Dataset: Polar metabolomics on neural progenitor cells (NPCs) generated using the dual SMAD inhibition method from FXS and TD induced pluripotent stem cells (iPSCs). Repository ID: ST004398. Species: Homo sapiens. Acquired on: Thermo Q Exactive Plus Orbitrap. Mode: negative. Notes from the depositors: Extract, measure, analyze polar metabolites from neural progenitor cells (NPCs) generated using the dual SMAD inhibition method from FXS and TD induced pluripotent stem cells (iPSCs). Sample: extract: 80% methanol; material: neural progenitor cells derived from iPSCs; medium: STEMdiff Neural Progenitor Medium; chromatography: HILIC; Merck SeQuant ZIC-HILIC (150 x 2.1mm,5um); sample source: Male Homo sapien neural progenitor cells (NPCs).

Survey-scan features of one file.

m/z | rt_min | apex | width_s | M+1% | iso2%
253.002 | 8.24 | 9.8e5 | 15 | 4 | 2
373.022 | 8.24 | 5.3e5 | 11 | 29 | -
482.046 | 8.24 | 1.7e5 | 11 | 24 | -
535.074 | 8.24 | 1.4e5 | 10 | - | -
374.041 | 8.26 | 1.3e6 | 13 | - | -
201.020 | 8.26 | 1.0e6 | 15 | - | -
437.020 | 8.26 | 7.8e5 | 10 | 28 | 10
385.062 | 8.26 | 6.6e5 | 20 | - | -
300.039 | 8.26 | 5.5e5 | 12 | 7 | -
393.048 | 8.26 | 4.6e5 | 15 | 17 | -
390.036 | 8.26 | 3.5e5 | 11 | - | -
350.049 | 8.26 | 3.2e5 | 10 | - | -
234.991 | 8.26 | 2.9e5 | 13 | - | -
117.007 | 8.26 | 2.9e5 | 4 | - | -
519.095 | 8.26 | 2.7e5 | 11 | - | -
366.039 | 8.26 | 2.6e5 | 10 | - | -
94.037 | 8.26 | 2.3e5 | 93 | - | -
212.074 | 8.26 | 2.3e5 | 52 | - | -
281.248 | 8.26 | 2.1e5 | 12 | - | -
329.079 | 8.26 | 1.9e5 | 10 | - | -
367.041 | 8.26 | 1.3e5 | 4 | - | -
322.021 | 8.26 | 4.1e5 | 10 | 9 | -
359.066 | 8.26 | 3.0e5 | 13 | - | -
587.027 | 8.26 | 1.3e5 | 10 | - | -
135.066 | 8.28 | 3.3e5 | 8 | - | -
196.062 | 8.28 | 3.0e5 | 10 | - | -
375.003 | 8.28 | 3.0e5 | 8 | - | -
211.073 | 8.28 | 2.7e5 | 8 | - | -
232.084 | 8.28 | 2.7e5 | 9 | - | -
230.068 | 8.28 | 2.5e5 | 4 | - | -
174.078 | 8.28 | 2.5e5 | 16 | - | -
296.126 | 8.28 | 1.7e5 | 4 | - | -
409.043 | 8.28 | 1.7e5 | 8 | - | -
376.101 | 8.28 | 1.7e5 | 7 | - | -
248.079 | 8.28 | 1.4e5 | 4 | - | -
393.013 | 8.29 | 2.5e5 | 11 | - | -
359.061 | 8.29 | 1.7e5 | 6 | - | -
570.045 | 8.29 | 1.7e5 | 11 | - | -
375.014 | 8.29 | 1.5e5 | 8 | - | -
175.098 | 8.31 | 1.0e6 | 10 | - | -
278.998 | 8.31 | 7.6e5 | 23 | - | -
571.054 | 8.31 | 7.1e5 | 10 | 17 | 5
372.031 | 8.31 | 6.6e5 | 8 | - | -
389.013 | 8.31 | 3.4e5 | 10 | 21 | -
549.058 | 8.31 | 2.7e5 | 10 | 30 | 17
273.006 | 8.31 | 2.7e5 | 11 | - | -
76.003 | 8.31 | 2.1e5 | 6 | - | -
362.050 | 8.31 | 2.0e5 | 11 | - | -
182.963 | 8.31 | 1.9e5 | 21 | - | -
266.088 | 8.31 | 1.8e5 | 10 | - | -
99.055 | 8.31 | 1.5e5 | 16 | - | -
392.036 | 8.31 | 1.8e5 | 11 | - | -
209.030 | 8.33 | 9.1e5 | 34 | - | -
134.864 | 8.33 | 2.8e5 | 10 | - | -
196.053 | 8.33 | 2.8e5 | 7 | - | -
192.022 | 8.33 | 2.7e5 | 23 | - | -
381.024 | 8.33 | 2.2e5 | 11 | 16 | -
122.032 | 8.33 | 1.8e5 | 17 | - | -
371.083 | 8.34 | 3.0e5 | 13 | 12 | -
76.969 | 8.35 | 1.1e6 | 13 | - | -
94.003 | 8.35 | 3.9e5 | 6 | - | -
166.053 | 8.35 | 3.8e5 | 23 | - | -
179.056 | 8.35 | 3.1e5 | 11 | - | -
164.082 | 8.35 | 3.0e5 | 16 | - | -
104.024 | 8.35 | 2.6e5 | 6 | - | -
341.109 | 8.35 | 2.5e5 | 11 | 11 | -
89.013 | 8.35 | 2.3e5 | 7 | - | -
172.050 | 8.35 | 2.1e5 | 7 | - | -
199.073 | 8.35 | 2.1e5 | 8 | - | -
217.072 | 8.35 | 1.4e5 | 11 | - | -
106.048 | 8.35 | 1.4e5 | 6 | - | -
153.028 | 8.35 | 1.4e5 | 6 | - | -
197.006 | 8.35 | 1.3e5 | 6 | - | -
126.055 | 8.35 | 1.3e5 | 10 | - | -
647.137 | 8.36 | 1.9e5 | 8 | 20 | -
113.034 | 8.38 | 7.9e5 | 14 | - | -
526.073 | 8.38 | 2.2e5 | 7 | 34 | -
345.063 | 8.38 | 1.7e5 | 8 | 13 | -
386.069 | 8.38 | 1.6e5 | 8 | - | -
187.097 | 8.38 | 1.6e5 | 8 | - | -
471.105 | 8.38 | 5.5e5 | 8 | 14 | -
412.031 | 8.38 | 4.8e5 | 9 | 14 | -
504.092 | 8.38 | 3.8e5 | 6 | 17 | -
99.044 | 8.40 | 1.1e6 | 11 | - | -
364.089 | 8.40 | 4.3e5 | 8 | 22 | -
192.066 | 8.40 | 4.2e5 | 34 | - | -
329.062 | 8.40 | 2.9e5 | 17 | - | -
100.984 | 8.40 | 2.4e5 | 21 | - | -
193.035 | 8.40 | 2.4e5 | 11 | - | -
355.980 | 8.40 | 2.0e5 | 8 | - | -
119.034 | 8.40 | 1.9e5 | 16 | - | -
136.862 | 8.40 | 1.5e5 | 6 | - | -
124.039 | 8.40 | 1.5e5 | 18 | - | -
117.054 | 8.40 | 1.4e5 | 17 | - | -
231.062 | 8.41 | 1.1e6 | 10 | 12 | -
356.976 | 8.43 | 6.1e5 | 14 | 15 | -
144.065 | 8.43 | 3.9e5 | 14 | - | -
170.045 | 8.43 | 3.4e5 | 13 | - | -
490.094 | 8.43 | 1.4e5 | 10 | 38 | -
302.100 | 8.43 | 1.3e5 | 11 | - | -
164.071 | 8.43 | 1.3e5 | 14 | - | -
172.957 | 8.45 | 2.5e5 | 13 | - | -
481.101 | 8.45 | 1.5e5 | 10 | - | -
155.045 | 8.45 | 1.3e5 | 13 | - | -
350.040 | 8.45 | 1.6e5 | 8 | - | -
138.066 | 8.47 | 6.1e5 | 16 | - | -
92.032 | 8.47 | 1.9e5 | 13 | - | -
94.040 | 8.47 | 1.6e5 | 16 | - | -
118.050 | 8.47 | 1.5e5 | 11 | - | -
152.533 | 8.50 | 8.8e5 | 13 | - | -
116.034 | 8.50 | 4.4e5 | 68 | - | -
111.007 | 8.50 | 4.4e5 | 17 | - | -
288.066 | 8.50 | 3.5e5 | 11 | - | -
304.061 | 8.50 | 2.6e5 | 8 | - | -
141.066 | 8.50 | 1.7e5 | 13 | - | -
243.062 | 8.50 | 1.6e5 | 13 | - | -
488.028 | 8.50 | 3.5e5 | 9 | 29 | -
498.104 | 8.50 | 3.3e5 | 8 | 14 | -
410.050 | 8.50 | 2.5e5 | 9 | - | -
651.114 | 8.50 | 2.2e5 | 9 | 24 | -
344.032 | 8.52 | 2.2e5 | 10 | - | -
76.519 | 8.52 | 2.1e5 | 11 | - | -
254.078 | 8.52 | 1.8e5 | 11 | - | -
143.045 | 8.52 | 1.4e5 | 8 | - | -
516.114 | 8.52 | 1.3e5 | 7 | - | -
657.124 | 8.52 | 5.1e5 | 10 | - | -
338.066 | 8.52 | 3.8e5 | 8 | - | -
459.086 | 8.54 | 5.0e5 | 7 | 18 | -
328.035 | 8.54 | 3.4e5 | 8 | - | -
481.069 | 8.54 | 2.6e5 | 7 | - | -
90.970 | 8.54 | 2.0e5 | 55 | - | -
294.993 | 8.54 | 1.6e5 | 8 | - | -
372.970 | 8.54 | 1.6e5 | 13 | - | -
295.093 | 8.54 | 1.3e5 | 11 | - | -
146.038 | 8.57 | 6.0e5 | 8 | - | -
200.056 | 8.57 | 4.1e5 | 13 | - | -
207.014 | 8.57 | 3.2e5 | 13 | - | -
475.099 | 8.57 | 2.2e5 | 8 | 29 | -
167.996 | 8.57 | 2.1e5 | 8 | - | -
103.998 | 8.57 | 1.6e5 | 6 | - | -
135.970 | 8.57 | 1.4e5 | 14 | - | -
337.078 | 8.57 | 6.8e5 | 8 | - | -
382.100 | 8.57 | 1.4e5 | 7 | - | -
338.074 | 8.59 | 2.6e5 | 6 | - | -
497.095 | 8.59 | 2.4e5 | 8 | - | -
315.069 | 8.59 | 3.1e5 | 7 | 16 | 18
337.063 | 8.59 | 3.1e5 | 6 | - | -
321.037 | 8.59 | 2.8e5 | 6 | - | -
337.051 | 8.59 | 1.4e5 | 6 | - | -
168.027 | 8.61 | 1.0e6 | 14 | - | -
350.073 | 8.61 | 8.2e5 | 7 | 16 | -
147.042 | 8.61 | 5.9e5 | 10 | - | -
521.132 | 8.61 | 2.3e5 | 6 | 19 | -
185.154 | 8.61 | 1.8e5 | 41 | - | -
511.124 | 8.61 | 1.7e5 | 6 | - | -
331.055 | 8.61 | 1.6e5 | 6 | - | -
383.084 | 8.61 | 1.6e5 | 7 | - | -
171.102 | 8.64 | 2.9e5 | 38 | - | -
489.143 | 8.64 | 1.9e5 | 7 | 20 | -
118.050 | 8.64 | 1.6e5 | 7 | - | -
93.008 | 8.66 | 1.1e6 | 10 | - | -
329.112 | 8.66 | 1.1e6 | 8 | 13 | 7
202.073 | 8.66 | 1.0e6 | 6 | - | -
138.066 | 8.66 | 9.2e5 | 6 | - | -
94.003 | 8.66 | 9.0e5 | 8 | - | -
190.073 | 8.66 | 8.2e5 | 8 | - | -
152.045 | 8.66 | 8.0e5 | 6 | - | -
146.035 | 8.66 | 7.6e5 | 11 | - | -
166.061 | 8.66 | 7.0e5 | 13 | - | -
343.076 | 8.66 | 6.4e5 | 8 | 20 | -
140.045 | 8.66 | 6.0e5 | 10 | - | -
103.058 | 8.66 | 5.4e5 | 11 | - | -
191.056 | 8.66 | 5.1e5 | 10 | - | -
146.054 | 8.66 | 4.8e5 | 8 | - | -
104.024 | 8.66 | 4.6e5 | 7 | - | -
205.072 | 8.66 | 4.6e5 | 6 | - | -
210.078 | 8.66 | 4.5e5 | 11 | - | -
191.093 | 8.66 | 4.5e5 | 10 | - | -
98.035 | 8.66 | 4.3e5 | 8 | - | -
228.089 | 8.66 | 4.2e5 | 6 | - | -
175.160 | 8.66 | 4.1e5 | 11 | - | -
177.040 | 8.66 | 3.5e5 | 14 | - | -
162.077 | 8.66 | 3.5e5 | 13 | - | -
237.089 | 8.66 | 3.3e5 | 9 | - | -
183.067 | 8.66 | 3.2e5 | 25 | - | -
141.029 | 8.66 | 2.6e5 | 7 | - | -
255.100 | 8.66 | 2.4e5 | 11 | - | -
220.083 | 8.66 | 2.4e5 | 4 | - | -
180.077 | 8.66 | 2.4e5 | 8 | - | -
176.082 | 8.66 | 2.3e5 | 11 | - | -
99.055 | 8.66 | 2.0e5 | 28 | - | -
97.106 | 8.66 | 2.0e5 | 14 | - | -
72.008 | 8.66 | 1.9e5 | 52 | - | -
258.100 | 8.66 | 1.6e5 | 7 | - | -
266.116 | 8.66 | 1.4e5 | 10 | - | -
270.111 | 8.66 | 1.4e5 | 8 | - | -
229.072 | 8.66 | 1.3e5 | 10 | - | -
397.114 | 8.66 | 2.0e5 | 9 | - | -
146.051 | 8.68 | 5.8e5 | 8 | - | -
371.071 | 8.68 | 3.2e5 | 9 | 14 | -
159.029 | 8.68 | 2.6e5 | 10 | - | -
96.992 | 8.68 | 1.9e5 | 13 | - | -
103.039 | 8.68 | 1.9e5 | 25 | - | -
90.026 | 8.71 | 3.2e5 | 108 | - | -
196.022 | 8.71 | 3.2e5 | 10 | - | -
218.035 | 8.71 | 2.5e5 | 10 | - | -
215.051 | 8.71 | 1.8e5 | 11 | - | -
351.094 | 8.71 | 1.5e5 | 11 | 11 | -
152.011 | 8.73 | 1.1e6 | 8 | - | -
168.042 | 8.73 | 1.1e6 | 14 | - | -
134.046 | 8.73 | 8.3e5 | 18 | - | -
174.018 | 8.73 | 8.3e5 | 8 | - | -
173.967 | 8.73 | 6.6e5 | 8 | - | -
174.054 | 8.73 | 5.7e5 | 7 | - | -
172.928 | 8.73 | 4.3e5 | 7 | - | -
115.050 | 8.73 | 2.4e5 | 71 | - | -
357.107 | 8.73 | 2.4e5 | 10 | - | -
157.086 | 8.73 | 2.4e5 | 48 | - | -
243.075 | 8.73 | 2.2e5 | 11 | - | -
98.972 | 8.73 | 2.0e5 | 11 | - | -
226.048 | 8.73 | 1.5e5 | 10 | - | -
84.044 | 8.73 | 1.4e5 | 8 | - | -
228.064 | 8.75 | 5.5e5 | 10 | 12 | -
143.034 | 8.75 | 1.9e5 | 11 | - | -
695.244 | 8.75 | 1.5e5 | 8 | - | -
282.111 | 8.75 | 1.5e5 | 11 | - | -
117.054 | 8.75 | 1.4e5 | 17 | - | -
280.036 | 8.76 | 8.3e5 | 12 | 6 | -
427.125 | 8.76 | 2.3e5 | 10 | - | -
246.063 | 8.78 | 1.6e5 | 15 | - | -
306.052 | 8.78 | 1.4e5 | 11 | - | -
123.992 | 8.78 | 1.4e5 | 13 | - | -
167.034 | 8.78 | 1.3e5 | 8 | - | -
80.964 | 8.80 | 5.0e5 | 17 | - | -
548.191 | 8.80 | 3.6e5 | 10 | 18 | 4
118.050 | 8.80 | 1.5e5 | 27 | - | -
162.040 | 8.82 | 6.7e5 | 16 | - | -
300.049 | 8.82 | 6.6e5 | 12 | - | -
124.047 | 8.82 | 2.3e5 | 102 | - | -
315.096 | 8.82 | 2.0e5 | 9 | - | -
212.074 | 8.82 | 1.8e5 | 37 | - | -
329.060 | 8.82 | 1.8e5 | 7 | 10 | -
133.026 | 8.82 | 1.6e5 | 8 | - | -
301.065 | 8.82 | 1.4e5 | 11 | - | -
220.084 | 8.85 | 1.8e5 | 4 | - | -
137.054 | 8.85 | 1.6e5 | 14 | - | -
127.014 | 8.85 | 1.5e5 | 7 | - | -
209.067 | 8.85 | 1.3e5 | 8 | - | -
287.050 | 8.85 | 3.1e5 | 7 | 10 | -
154.011 | 8.87 | 3.3e5 | 11 | - | -
337.078 | 8.87 | 2.3e5 | 8 | 10 | -
520.145 | 8.87 | 1.6e5 | 10 | 16 | -
118.950 | 8.87 | 1.5e5 | 8 | - | -
328.059 | 8.87 | 1.4e5 | 13 | - | -
162.022 | 8.90 | 2.3e5 | 14 | - | -
272.054 | 8.90 | 1.5e5 | 7 | - | -
449.107 | 8.90 | 1.3e5 | 12 | - | -
136.948 | 8.90 | 1.3e5 | 11 | - | -
334.126 | 8.90 | 5.7e5 | 9 | 12 | 3
129.029 | 8.92 | 2.1e5 | 13 | - | -
180.041 | 8.92 | 1.8e5 | 14 | - | -
226.996 | 8.92 | 1.6e5 | 7 | - | -
182.963 | 8.92 | 1.5e5 | 30 | - | -
76.969 | 8.94 | 1.1e6 | 196 | - | -
308.099 | 8.94 | 2.6e5 | 9 | 9 | -
217.073 | 8.94 | 2.4e5 | 13 | - | -
74.992 | 8.94 | 2.3e5 | 37 | - | -
149.034 | 8.94 | 2.2e5 | 21 | - | -
185.046 | 8.94 | 2.1e5 | 17 | - | -
236.078 | 8.94 | 1.8e5 | 10 | - | -
115.029 | 8.94 | 1.6e5 | 18 | - | -
229.012 | 8.94 | 1.5e5 | 10 | - | -
192.077 | 8.94 | 1.5e5 | 16 | - | -
106.036 | 8.94 | 1.5e5 | 10 | - | -
269.089 | 8.94 | 1.4e5 | 7 | - | -
172.957 | 8.97 | 3.0e5 | 16 | - | -
155.035 | 8.97 | 2.5e5 | 14 | - | -
189.041 | 8.97 | 2.3e5 | 16 | - | -
182.046 | 8.97 | 2.0e5 | 11 | - | -
217.083 | 8.97 | 1.9e5 | 16 | - | -
259.095 | 8.97 | 1.8e5 | 5 | - | -
170.046 | 8.97 | 1.8e5 | 11 | - | -
212.057 | 8.97 | 1.6e5 | 10 | - | -
144.065 | 8.97 | 1.6e5 | 20 | - | -
234.099 | 8.97 | 1.6e5 | 4 | - | -
153.066 | 8.97 | 1.5e5 | 14 | - | -
108.032 | 8.97 | 1.5e5 | 11 | - | -
112.003 | 8.97 | 1.4e5 | 10 | - | -
448.005 | 8.97 | 1.4e5 | 10 | - | -
468.130 | 8.99 | 4.1e5 | 7 | 19 | -
100.984 | 8.99 | 2.9e5 | 41 | - | -
367.052 | 8.99 | 2.5e5 | 11 | 13 | -
259.022 | 8.99 | 4.9e5 | 10 | 8 | -
393.095 | 8.99 | 2.3e5 | 10 | 14 | -
415.077 | 8.99 | 1.7e5 | 10 | - | -
313.004 | 8.99 | 1.3e5 | 23 | - | -
86.023 | 9.04 | 1.2e6 | 74 | - | -
428.027 | 9.04 | 9.3e5 | 10 | 12 | 2
323.029 | 9.04 | 3.5e5 | 10 | - | -
172.051 | 9.04 | 2.2e5 | 18 | - | -
206.068 | 9.04 | 1.9e5 | 14 | - | -
261.038 | 9.04 | 1.8e5 | 8 | - | -
187.073 | 9.04 | 1.8e5 | 14 | - | -
604.131 | 9.04 | 1.8e5 | 7 | 17 | -
187.081 | 9.04 | 1.7e5 | 13 | - | -
288.006 | 9.04 | 1.7e5 | 10 | - | -
101.034 | 9.04 | 1.6e5 | 48 | - | -
385.063 | 9.04 | 1.6e5 | 23 | - | -
197.082 | 9.04 | 1.6e5 | 14 | - | -
216.052 | 9.04 | 1.6e5 | 10 | - | -
136.032 | 9.04 | 1.5e5 | 14 | - | -
168.077 | 9.04 | 1.5e5 | 17 | - | -
156.040 | 9.04 | 1.5e5 | 9 | - | -
215.057 | 9.04 | 1.5e5 | 6 | - | -
221.068 | 9.04 | 1.5e5 | 5 | - | -
227.068 | 9.04 | 1.5e5 | 11 | - | -
328.981 | 9.04 | 1.3e5 | 9 | 14 | -
487.100 | 9.04 | 1.3e6 | 10 | 16 | 3
443.047 | 9.04 | 2.2e5 | 8 | 10 | -
190.017 | 9.06 | 1.2e6 | 18 | - | -
421.065 | 9.06 | 6.9e5 | 8 | 8 | -
232.010 | 9.06 | 6.7e5 | 11 | - | -
80.964 | 9.06 | 5.0e5 | 17 | - | -
192.017 | 9.06 | 4.7e5 | 11 | - | -
303.035 | 9.06 | 3.5e5 | 10 | - | -
120.980 | 9.06 | 2.5e5 | 10 | - | -
143.070 | 9.06 | 1.8e5 | 43 | - | -
157.013 | 9.06 | 1.6e5 | 10 | - | -
191.996 | 9.06 | 1.3e5 | 9 | - | -
73.028 | 9.08 | 4.0e5 | 18 | - | -
839.093 | 9.08 | 1.9e5 | 6 | - | -
103.039 | 9.11 | 3.2e5 | 14 | - | -
380.029 | 9.11 | 2.1e5 | 9 | 37 | -
360.016 | 9.11 | 2.0e5 | 8 | - | -
119.034 | 9.11 | 2.0e5 | 36 | - | -
345.023 | 9.11 | 1.7e5 | 10 | - | -
377.013 | 9.11 | 1.3e5 | 9 | - | -
365.053 | 9.13 | 4.1e5 | 7 | 12 | -
273.038 | 9.13 | 1.5e5 | 14 | - | -
338.989 | 9.14 | 1.0e6 | 7 | 7 | 3
613.140 | 9.14 | 6.4e5 | 10 | - | -
258.038 | 9.14 | 4.8e5 | 10 | - | -
280.104 | 9.14 | 3.5e5 | 10 | - | -
246.968 | 9.14 | 2.6e5 | 10 | - | -
398.956 | 9.14 | 1.6e5 | 7 | - | -
397.039 | 9.14 | 1.4e5 | 9 | - | -
628.057 | 9.16 | 6.1e5 | 12 | - | -
425.038 | 9.16 | 3.0e5 | 11 | - | -
369.003 | 9.18 | 1.7e5 | 7 | - | -
446.981 | 9.18 | 1.7e5 | 9 | - | -
217.016 | 9.18 | 1.5e5 | 19 | - | -
426.057 | 9.18 | 4.8e5 | 10 | - | -
372.971 | 9.18 | 3.7e5 | 19 | - | -
614.143 | 9.18 | 1.6e5 | 11 | 23 | -
401.057 | 9.20 | 1.2e6 | 16 | - | -
419.068 | 9.20 | 9.6e5 | 12 | - | -
212.094 | 9.20 | 3.9e5 | 13 | - | -
203.057 | 9.20 | 3.5e5 | 20 | - | -
390.982 | 9.20 | 3.0e5 | 14 | 22 | 7
172.051 | 9.20 | 2.8e5 | 10 | - | -
294.993 | 9.20 | 2.7e5 | 20 | - | -
176.082 | 9.20 | 2.6e5 | 14 | - | -
201.089 | 9.20 | 2.2e5 | 10 | - | -
215.093 | 9.20 | 2.2e5 | 11 | - | -
141.066 | 9.20 | 2.1e5 | 33 | - | -
178.073 | 9.20 | 1.9e5 | 9 | - | -
180.041 | 9.20 | 1.8e5 | 10 | - | -
144.019 | 9.20 | 1.7e5 | 10 | - | -
243.027 | 9.21 | 3.1e5 | 9 | - | -
450.948 | 9.21 | 1.4e5 | 9 | 18 | -
177.077 | 9.23 | 1.2e6 | 13 | - | -
125.034 | 9.23 | 1.2e6 | 14 | - | -
172.062 | 9.23 | 1.2e6 | 13 | - | -
202.073 | 9.23 | 1.1e6 | 11 | - | -
187.062 | 9.23 | 1.1e6 | 13 | - | -
161.046 | 9.23 | 1.1e6 | 11 | - | -
138.066 | 9.23 | 1.1e6 | 13 | - | -
146.035 | 9.23 | 1.0e6 | 10 | - | -
137.035 | 9.23 | 1.0e6 | 13 | - | -
198.078 | 9.23 | 9.9e5 | 13 | - | -
152.045 | 9.23 | 9.9e5 | 11 | - | -
173.046 | 9.23 | 9.8e5 | 13 | - | -
111.019 | 9.23 | 9.8e5 | 33 | - | -
160.051 | 9.23 | 9.6e5 | 13 | - | -
94.003 | 9.23 | 9.5e5 | 9 | - | -
75.007 | 9.23 | 9.4e5 | 87 | - | -
144.056 | 9.23 | 9.1e5 | 13 | - | -
173.082 | 9.23 | 9.0e5 | 14 | - | -
150.030 | 9.23 | 9.0e5 | 11 | - | -
164.046 | 9.23 | 8.7e5 | 11 | - | -
119.024 | 9.23 | 8.4e5 | 11 | - | -
146.071 | 9.23 | 8.3e5 | 33 | - | -
216.089 | 9.23 | 8.1e5 | 13 | - | -
116.024 | 9.23 | 7.6e5 | 11 | - | -
123.019 | 9.23 | 7.6e5 | 27 | - | -
166.061 | 9.23 | 7.5e5 | 13 | - | -
120.019 | 9.23 | 7.5e5 | 9 | - | -
190.073 | 9.23 | 7.4e5 | 19 | - | -
96.008 | 9.23 | 7.3e5 | 47 | - | -
134.071 | 9.23 | 7.2e5 | 13 | - | -
